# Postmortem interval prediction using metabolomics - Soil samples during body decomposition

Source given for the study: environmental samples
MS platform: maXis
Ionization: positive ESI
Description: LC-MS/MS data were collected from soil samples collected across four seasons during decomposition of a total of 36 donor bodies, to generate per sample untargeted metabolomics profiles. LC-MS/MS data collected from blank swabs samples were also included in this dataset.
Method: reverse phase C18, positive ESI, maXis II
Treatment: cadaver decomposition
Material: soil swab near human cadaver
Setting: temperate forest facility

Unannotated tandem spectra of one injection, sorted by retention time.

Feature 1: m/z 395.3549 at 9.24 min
Product m/z, RA
81.077, 92
85.098, 128
131.089, 93
133.100, 121
145.099, 81
159.121, 115
163.149, 90
165.167, 131
172.116, 92
173.129, 83
174.104, 87
176.154, 72
201.159, 101
275.270, 90
337.099, 100
338.116, 110
377.312, 162
395.360, 999

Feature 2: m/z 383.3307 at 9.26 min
Product m/z, RA
161.131, 80
177.164, 76
187.155, 42
193.194, 65
212.150, 77
233.154, 60
283.115, 34
297.309, 49
317.257, 41
321.315, 53
367.260, 31
367.312, 40
381.087, 37
381.114, 43
381.351, 109
381.761, 16
383.328, 999

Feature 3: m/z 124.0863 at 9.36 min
Product m/z, RA
83.062, 25
124.085, 999

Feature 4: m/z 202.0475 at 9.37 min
Product m/z, RA
95.082, 188
142.028, 148
162.064, 127
179.950, 174
184.143, 151
202.049, 999

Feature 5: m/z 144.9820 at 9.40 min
Product m/z, RA
103.945, 90
121.965, 999
131.964, 41
132.968, 84
144.981, 874

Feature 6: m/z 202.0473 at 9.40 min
Product m/z, RA
202.049, 999
202.085, 182

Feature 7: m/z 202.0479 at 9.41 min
Product m/z, RA
183.543, 37
202.050, 999

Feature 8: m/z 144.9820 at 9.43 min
Product m/z, RA
121.966, 714
144.981, 999

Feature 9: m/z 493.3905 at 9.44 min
Product m/z, RA
167.187, 16
179.112, 19
200.163, 17
211.151, 44
217.157, 15
223.118, 13
269.135, 52
319.210, 14
338.110, 26
364.148, 12
381.197, 22
381.257, 214
381.790, 15
382.196, 21
382.258, 39
383.249, 13
479.314, 19
493.384, 999

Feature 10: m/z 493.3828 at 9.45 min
Product m/z, RA
97.081, 44
127.937, 15
196.151, 10
239.124, 34
267.142, 22
269.133, 66
270.149, 25
275.186, 26
325.261, 29
337.098, 25
381.263, 313
382.257, 64
382.843, 12
489.806, 17
491.285, 9
491.315, 9
491.420, 16
493.389, 999

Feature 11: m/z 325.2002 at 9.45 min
Product m/z, RA
90.984, 218
93.073, 252
115.080, 210
196.875, 68
209.147, 210
229.186, 285
323.144, 255
325.198, 999

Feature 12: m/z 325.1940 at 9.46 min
Product m/z, RA
155.009, 171
174.868, 80
241.015, 164
251.153, 132
273.185, 174
309.217, 70
325.196, 999

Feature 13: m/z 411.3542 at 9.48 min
Product m/z, RA
85.096, 305
95.089, 464
109.092, 349
111.115, 437
121.066, 990
135.080, 468
161.097, 592
163.145, 292
165.149, 371
175.102, 323
189.112, 340
209.209, 318
231.167, 340
242.784, 305
257.192, 314
299.211, 358
409.316, 999
409.357, 402

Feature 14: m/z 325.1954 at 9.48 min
Product m/z, RA
158.969, 60
228.081, 38
269.105, 77
307.216, 23
325.197, 999

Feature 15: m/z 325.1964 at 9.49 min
Product m/z, RA
109.108, 68
173.120, 63
199.131, 60
289.074, 63
309.236, 54
323.182, 57
325.198, 999

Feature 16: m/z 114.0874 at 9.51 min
Product m/z, RA
114.064, 145
114.088, 999

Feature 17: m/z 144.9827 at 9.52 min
Product m/z, RA
103.956, 72
121.923, 35
121.966, 999
122.973, 52
131.963, 43
132.926, 38
144.979, 550

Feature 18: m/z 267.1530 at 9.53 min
Product m/z, RA
249.143, 137
249.957, 36
251.162, 143
267.152, 999

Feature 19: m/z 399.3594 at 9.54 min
Product m/z, RA
97.063, 33
97.105, 31
109.065, 112
109.095, 43
121.069, 33
123.118, 30
131.087, 33
137.127, 38
155.175, 46
217.146, 35
259.244, 47
277.289, 44
316.189, 32
381.317, 32
382.292, 45
397.332, 46
397.402, 72
399.355, 999

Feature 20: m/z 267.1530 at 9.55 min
Product m/z, RA
80.941, 999
105.053, 411
249.140, 764
250.140, 220
265.131, 573

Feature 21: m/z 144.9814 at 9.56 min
Product m/z, RA
121.965, 908
122.969, 152
123.964, 20
131.912, 79
144.979, 999

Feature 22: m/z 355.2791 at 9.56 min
Product m/z, RA
249.149, 93
281.180, 67
287.193, 70
338.322, 85
353.162, 144
353.189, 71
353.233, 84
353.268, 99
355.280, 999

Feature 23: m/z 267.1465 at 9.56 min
Product m/z, RA
88.862, 372
249.132, 999

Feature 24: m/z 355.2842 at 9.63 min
Product m/z, RA
103.070, 157
138.834, 42
222.045, 60
232.149, 75
310.328, 106
342.372, 124
355.281, 999

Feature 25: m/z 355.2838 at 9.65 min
Product m/z, RA
281.105, 315
296.738, 456
353.268, 999

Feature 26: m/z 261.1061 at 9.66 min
Product m/z, RA
243.176, 39
259.091, 37
261.108, 999

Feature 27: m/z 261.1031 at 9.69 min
Product m/z, RA
161.141, 82
227.126, 126
261.107, 999

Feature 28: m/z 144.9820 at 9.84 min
Product m/z, RA
85.080, 64
103.962, 73
121.942, 124
121.965, 320
131.959, 137
144.980, 999

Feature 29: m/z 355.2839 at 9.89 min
Product m/z, RA
285.057, 61
317.176, 108
355.283, 999

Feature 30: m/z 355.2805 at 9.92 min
Product m/z, RA
82.940, 43
185.042, 64
220.921, 37
226.897, 56
287.996, 43
352.801, 88
353.124, 35
353.213, 46
353.263, 59
355.281, 999

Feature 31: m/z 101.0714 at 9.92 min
Product m/z, RA
101.068, 999
101.472, 35

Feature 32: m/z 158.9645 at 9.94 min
Product m/z, RA
90.980, 999
158.967, 97

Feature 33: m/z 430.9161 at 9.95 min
Product m/z, RA
226.917, 247
226.951, 999
233.951, 63
247.170, 53
260.990, 172
267.961, 132
294.937, 88
363.915, 78
365.127, 128
385.724, 56
388.851, 144
428.393, 91

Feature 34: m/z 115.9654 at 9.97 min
Product m/z, RA
103.515, 147
110.960, 94
115.964, 999

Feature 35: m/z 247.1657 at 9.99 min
Product m/z, RA
113.970, 68
124.086, 999
125.049, 57
125.094, 109
158.986, 66
165.990, 63
169.979, 92
172.867, 89
206.137, 60
213.908, 55
218.054, 61
224.902, 80
240.888, 51
